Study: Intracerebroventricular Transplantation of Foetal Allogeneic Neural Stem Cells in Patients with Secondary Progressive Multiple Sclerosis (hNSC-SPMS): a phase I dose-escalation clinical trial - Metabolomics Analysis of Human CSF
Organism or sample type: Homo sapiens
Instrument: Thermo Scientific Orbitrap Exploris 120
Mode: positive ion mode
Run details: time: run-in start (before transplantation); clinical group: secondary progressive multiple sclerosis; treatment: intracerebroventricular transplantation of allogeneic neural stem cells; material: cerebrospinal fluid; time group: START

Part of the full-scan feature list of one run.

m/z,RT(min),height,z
69.0447,3.33,1.5e5,-
80.0369,3.33,2.2e5,-
691.1378,3.33,2.2e5,-
80.0495,3.34,5.4e5,-
114.0735,3.34,2.1e5,-
111.0204,3.34,1.3e5,-
105.9538,3.34,1.2e5,-
217.1047,3.34,1.1e5,-
98.5122,3.34,2.4e5,-
708.1703,3.34,2.3e5,-
686.1827,3.34,1.7e5,1
261.1309,3.34,9.8e4,-
710.1675,3.34,7.5e4,-
554.1762,3.35,6.9e5,1
121.9663,3.35,3.8e5,-
702.2141,3.35,2.5e5,1
123.9645,3.35,2.4e5,-
147.9837,3.35,1.6e5,-
912.1978,3.35,1.2e5,-
719.2061,3.35,1.1e5,1
914.1963,3.35,8.0e4,-
480.1573,3.35,7.6e4,-
879.1678,3.35,6.3e4,-
880.2621,3.35,5.6e4,-
925.1725,3.35,5.1e4,-
920.1521,3.35,4.6e4,-
780.1911,3.35,6.4e5,1
87.0918,3.35,1.7e5,-
174.1277,3.35,1.3e5,-
917.1530,3.35,9.9e4,1
688.1619,3.35,6.1e4,-
145.9792,3.35,5.4e4,-
693.1175,3.36,2.3e5,1
745.1545,3.36,1.5e5,1
671.1352,3.36,5.7e4,-
809.0850,3.36,6.0e4,-
406.7884,3.36,5.0e4,-
124.0870,3.37,4.0e5,-
113.0711,3.37,3.2e5,-
83.0605,3.37,2.9e5,-
140.0683,3.37,1.8e5,-
248.1475,3.37,1.1e5,2
82.0482,3.37,8.5e4,-
739.6066,3.37,2.1e5,1
386.2751,3.38,1.2e5,2
449.2851,3.38,8.1e4,1
565.4297,3.38,4.9e4,2
341.3051,3.38,5.0e5,1
267.2682,3.38,4.5e4,-
83.0605,3.39,2.1e5,-
845.1134,3.39,2.6e5,1
817.1937,3.40,3.8e5,1
805.1491,3.40,1.4e5,1
163.0978,3.40,1.1e5,-
411.0939,3.40,8.9e4,-
806.2446,3.40,8.4e4,-
807.2443,3.40,7.1e4,-
804.2268,3.40,6.8e4,-
179.0927,3.40,6.7e4,-
808.2426,3.40,6.3e4,-
373.0808,3.40,5.0e4,-
619.0985,3.40,3.1e5,1
614.1432,3.40,1.5e5,1
880.2637,3.40,1.3e5,1
840.1573,3.40,9.5e4,1
595.1373,3.40,8.1e4,1
799.1416,3.40,7.5e4,1
213.1418,3.40,6.8e4,-
701.1380,3.40,6.4e4,1
563.1255,3.40,5.7e4,-
655.1335,3.40,5.6e4,1
560.1319,3.41,8.0e5,-
925.1741,3.41,6.4e4,1
880.1691,3.41,5.8e4,1
873.1600,3.41,4.5e4,-
124.0870,3.41,3.9e5,-
83.0605,3.41,3.3e5,-
147.9837,3.41,2.0e5,-
87.0918,3.41,1.9e5,-
464.1303,3.41,1.1e5,-
465.1271,3.41,6.9e4,1
821.1901,3.41,5.3e4,-
166.0975,3.41,4.6e4,-
331.2843,3.42,2.1e5,1
313.2738,3.42,1.3e5,1
626.2160,3.42,1.3e5,1
631.1718,3.42,7.2e4,1
878.2466,3.42,5.9e4,-
165.1135,3.42,5.7e4,-
271.2268,3.42,4.8e4,-
685.1874,3.42,4.7e4,-
485.1128,3.42,7.8e5,1
561.1282,3.42,5.1e5,-
702.2140,3.42,4.3e5,1
145.9855,3.42,4.1e5,-
123.9645,3.42,2.7e5,-
216.9227,3.42,2.0e5,-
111.0204,3.42,1.2e5,-
649.1247,3.42,1.1e5,1
559.0956,3.43,1.2e5,1
521.1184,3.43,7.9e4,1
691.3977,3.43,7.3e4,1
554.1400,3.43,5.6e4,1
503.1079,3.43,4.6e4,-
670.4684,3.44,4.8e5,1
124.0870,3.44,3.1e5,-
83.0605,3.44,1.8e5,-
87.0918,3.44,1.6e5,-
857.1058,3.45,5.8e4,1
835.1239,3.45,2.9e5,1
727.1439,3.45,1.0e5,1
85.0762,3.46,5.9e5,-
83.0605,3.46,3.1e5,-
693.1174,3.46,2.1e5,1
87.0918,3.46,1.3e5,-
101.0711,3.46,1.1e5,-
766.1768,3.46,1.1e5,-
859.1295,3.46,8.1e4,1
153.1134,3.46,6.6e4,-
854.1741,3.47,6.3e4,1
99.0555,3.47,3.6e5,-
124.0870,3.47,3.5e5,-
877.1606,3.47,1.4e5,1
688.1621,3.47,1.1e5,1
805.1490,3.48,6.1e4,-
780.2102,3.49,5.0e5,-
89.5068,3.49,1.6e5,-
782.2097,3.49,9.3e4,-
777.2331,3.49,7.3e4,-
801.1397,3.49,4.7e4,1
103.9555,3.49,2.0e5,-
776.2329,3.49,9.0e4,-
113.0711,3.50,4.2e5,-
125.0711,3.50,5.6e4,-
124.0870,3.51,3.1e5,-
87.0918,3.51,1.3e5,-
420.8851,3.51,8.9e4,-
101.0711,3.51,8.4e4,-
746.2588,3.51,5.2e4,1
743.2605,3.52,2.5e5,1
738.3050,3.52,1.2e5,1
671.1355,3.52,6.0e4,1
951.2867,3.52,7.0e4,-
529.0847,3.53,1.5e5,1
363.9298,3.53,6.5e4,-
427.2205,3.53,6.4e4,-
703.4550,3.54,2.5e5,1
171.1492,3.54,7.0e4,-
725.1621,3.54,5.7e4,1
718.2277,3.54,3.6e5,-
889.2334,3.54,2.6e5,-
524.1292,3.54,6.9e4,-
431.0683,3.54,5.5e4,-
767.1362,3.55,3.9e5,1
593.1581,3.55,3.0e5,1
163.0978,3.55,1.3e5,-
667.1770,3.55,1.2e5,1
725.1823,3.55,8.0e4,1
950.2860,3.55,7.4e4,-
952.2090,3.55,5.5e4,-
161.0821,3.55,4.5e4,-
124.0871,3.55,5.0e5,-
83.0605,3.55,4.1e5,-
87.0918,3.55,1.9e5,-
97.0762,3.55,1.3e5,-
101.0712,3.55,1.1e5,-
698.4997,3.55,9.7e4,1
720.2267,3.56,6.6e4,-
727.1434,3.56,5.8e4,1
780.1913,3.56,5.5e5,1
952.3037,3.56,8.6e4,-
745.1540,3.56,5.3e4,-
284.2948,3.56,5.3e4,-
808.2233,3.56,4.5e4,1
890.2341,3.56,2.5e5,1
953.3050,3.56,8.4e4,1
110.5218,3.56,4.6e4,-
719.2283,3.57,1.9e5,-
945.2000,3.57,1.8e5,-
686.2192,3.57,1.1e5,1
951.2091,3.57,6.3e4,-
147.9774,3.57,4.5e4,-
310.3104,3.57,1.2e5,1
352.8976,3.58,8.6e4,-
691.1746,3.58,8.0e4,1
556.8602,3.58,5.6e4,-
949.1966,3.58,4.8e4,1
647.1663,3.59,9.4e4,1
785.1658,3.59,9.5e4,1
135.0029,3.60,1.3e5,-
744.8526,3.60,5.6e4,-
718.2092,3.60,5.0e5,1
946.2005,3.60,1.6e5,1
123.9645,3.61,2.3e5,-
100.1123,3.61,6.4e4,-
294.9390,3.62,5.0e5,-
472.9021,3.62,1.8e5,-
488.8726,3.62,9.0e4,-
543.1178,3.62,5.0e4,-
906.8261,3.62,4.9e4,-
610.1847,3.62,2.1e5,1
542.1212,3.62,8.7e4,-
536.1657,3.63,5.1e5,1
99.0555,3.63,3.6e5,-
124.0870,3.63,3.0e5,-
83.0605,3.63,2.9e5,-
111.0919,3.63,5.9e4,-
669.1564,3.64,4.6e5,1
541.1212,3.64,1.9e5,-
110.5218,3.64,5.0e4,-
732.2246,3.64,4.9e4,1
746.1543,3.64,4.8e4,-
762.1809,3.65,3.3e5,1
693.1171,3.65,2.8e5,1
688.1614,3.65,2.0e5,1
103.9555,3.65,1.8e5,-
170.0964,3.65,1.0e5,-
539.1629,3.65,6.0e4,-
745.1542,3.65,6.0e4,-
817.2793,3.65,5.7e4,1
835.1242,3.65,4.6e4,1
767.1366,3.65,1.8e5,1
145.9792,3.65,8.0e4,-
118.1228,3.65,5.1e4,-
112.0181,3.65,5.8e4,-
615.1400,3.66,4.5e4,-
766.1605,3.67,2.0e5,-
84.0809,3.67,4.6e4,-
768.1597,3.68,1.5e5,-
920.1601,3.68,1.1e5,-
780.1915,3.69,4.3e5,-
261.1309,3.69,1.2e5,-
112.1122,3.69,5.7e4,-
429.0889,3.69,3.6e5,-
726.1669,3.69,2.7e5,-
765.1600,3.69,2.2e5,-
190.0713,3.69,1.2e5,-
299.0794,3.69,1.2e5,-
75.0998,3.69,8.9e4,-
184.9856,3.69,6.8e4,-
249.0585,3.69,5.6e4,-
849.1757,3.70,5.6e5,1
299.0618,3.70,4.8e5,-
322.0777,3.70,3.9e5,1
766.1644,3.70,3.9e5,1
248.0589,3.70,3.7e5,-
447.1167,3.70,3.3e5,-
504.1077,3.70,2.0e5,-
430.0890,3.70,1.8e5,-
149.0449,3.70,1.7e5,-
300.0611,3.70,1.6e5,-
298.0819,3.70,1.4e5,-
389.1118,3.70,6.1e5,1
308.0257,3.70,2.8e5,-
871.1586,3.70,2.0e5,1
382.0446,3.70,1.6e5,-
431.0861,3.70,1.2e5,-
373.0805,3.70,1.2e5,-
751.1428,3.70,1.0e5,-
67.0416,3.70,1.0e5,-
769.1652,3.70,7.3e4,-
917.1639,3.70,3.9e5,1
725.1631,3.70,3.9e5,-
87.0918,3.70,3.8e5,-
359.0284,3.70,1.7e5,-
281.0514,3.70,1.5e5,-
217.1046,3.70,1.1e5,-
747.1919,3.70,1.0e5,-
83.0605,3.71,7.0e5,-
373.0981,3.71,5.6e5,-
503.1079,3.71,5.2e5,-
535.1706,3.71,2.4e5,-
167.0554,3.71,2.3e5,-
727.1635,3.71,1.8e5,1
224.0633,3.71,1.7e5,-
82.0527,3.71,1.5e5,-
790.2471,3.71,1.5e5,-
594.1591,3.71,7.8e4,-
505.1050,3.71,1.6e5,-
415.0367,3.72,9.2e4,-
925.2715,3.72,6.6e4,-
229.1410,3.73,8.0e4,-
827.2436,3.73,7.1e4,-
921.1533,3.73,5.3e4,-
80.0495,3.74,7.1e5,-
69.0447,3.74,2.0e5,-
924.2708,3.74,8.7e4,-
912.1995,3.74,6.1e4,-
732.2237,3.74,1.1e5,1
780.1921,3.74,7.3e5,-
777.1368,3.74,2.2e5,1
110.5218,3.74,8.7e4,-
745.1535,3.75,1.0e5,-
746.1538,3.75,8.3e4,1
808.2241,3.75,6.9e4,-
100.1123,3.75,6.9e4,-
158.0964,3.75,1.1e5,-
113.0711,3.76,7.6e5,-
87.0918,3.76,5.4e5,-
101.0712,3.76,2.4e5,-
153.1135,3.76,1.8e5,-
174.1277,3.76,1.5e5,1
125.0711,3.76,1.1e5,-
101.1075,3.76,9.7e4,-
933.2014,3.76,7.9e4,-
610.1847,3.76,1.2e5,1
243.9418,3.76,7.1e4,-
118.5278,3.76,4.9e4,-
383.2042,3.77,1.2e5,-
447.9041,3.77,6.9e4,-
135.0030,3.77,2.6e5,-
270.9777,3.77,2.0e5,-
141.1023,3.77,1.3e5,-
931.2034,3.77,1.2e5,1
406.9526,3.77,6.7e4,-
307.1881,3.77,6.5e4,-
842.1550,3.77,6.2e4,-
878.6933,3.77,5.1e4,-
845.1131,3.77,4.8e4,-
186.9810,3.77,4.8e4,-
69.0447,3.78,4.0e5,-
590.2673,3.78,2.3e5,1
795.2038,3.78,1.6e5,1
918.5425,3.78,1.2e5,1
809.0847,3.78,1.2e5,-
796.5800,3.78,1.1e5,1
474.9403,3.78,9.2e4,-
891.6987,3.78,7.4e4,-
912.6842,3.78,7.3e4,-
573.2405,3.78,5.7e4,-
846.8328,3.78,5.6e4,-
854.8260,3.78,5.2e4,-
216.9227,3.78,7.3e5,-
102.1279,3.78,6.9e5,-
472.9022,3.78,6.1e5,-
420.8851,3.78,4.7e5,-
488.8727,3.78,4.3e5,-
352.8976,3.78,3.7e5,-
624.8477,3.78,2.3e5,-
218.9197,3.78,2.2e5,-
692.8349,3.78,2.1e5,-
411.0939,3.78,1.7e5,1
760.8228,3.78,1.5e5,-
828.8103,3.78,1.4e5,-
490.8694,3.78,1.3e5,-
558.8567,3.78,1.2e5,-
353.2664,3.78,1.2e5,-
354.8947,3.78,1.0e5,-
855.2069,3.78,9.4e4,1
284.9101,3.78,9.0e4,-
783.0693,3.78,8.7e4,-
825.8402,3.78,8.6e4,-
321.2400,3.78,8.6e4,-
541.1215,3.78,7.3e4,-
810.7040,3.78,7.3e4,-
291.1930,3.78,7.1e4,-
925.6932,3.78,6.4e4,-
598.8481,3.78,5.6e4,-
858.1854,3.78,5.3e4,-
335.2195,3.78,5.2e4,-
906.8264,3.79,7.3e5,1
707.1695,3.79,5.5e5,1
850.5551,3.79,3.7e5,1
744.8526,3.79,3.3e5,-
556.8602,3.79,3.2e5,-
872.8324,3.79,2.7e5,-
804.8451,3.79,2.6e5,-
974.8140,3.79,2.4e5,-
693.1174,3.79,2.1e5,-
880.8270,3.79,1.9e5,-
736.8576,3.79,1.8e5,-
422.8822,3.79,1.5e5,-
795.5756,3.79,1.4e5,2
948.8149,3.79,1.3e5,-
927.8207,3.79,1.1e5,-
367.2456,3.79,1.0e5,-
896.7978,3.79,8.8e4,-
80.9479,3.79,8.6e4,-
694.8322,3.79,8.3e4,-
365.1934,3.79,7.5e4,-
873.3341,3.79,6.6e4,-
615.1399,3.79,6.4e4,-
384.3250,3.79,5.9e4,-
844.6984,3.79,5.9e4,-
756.5519,3.79,5.3e4,-
934.2038,3.79,5.2e4,-
762.8198,3.79,4.9e4,-
876.5707,3.79,3.5e5,1
676.8649,3.79,3.2e5,-
834.5996,3.79,2.3e5,-
84.0809,3.79,1.9e5,-
694.1177,3.79,1.6e5,1
813.6205,3.79,1.5e5,-
702.2142,3.79,1.4e5,-
833.6513,3.79,1.4e5,-
167.0554,3.79,1.2e5,-
249.9152,3.79,1.2e5,-
293.2086,3.79,1.1e5,-
944.5580,3.79,1.1e5,1
549.8602,3.79,1.0e5,-
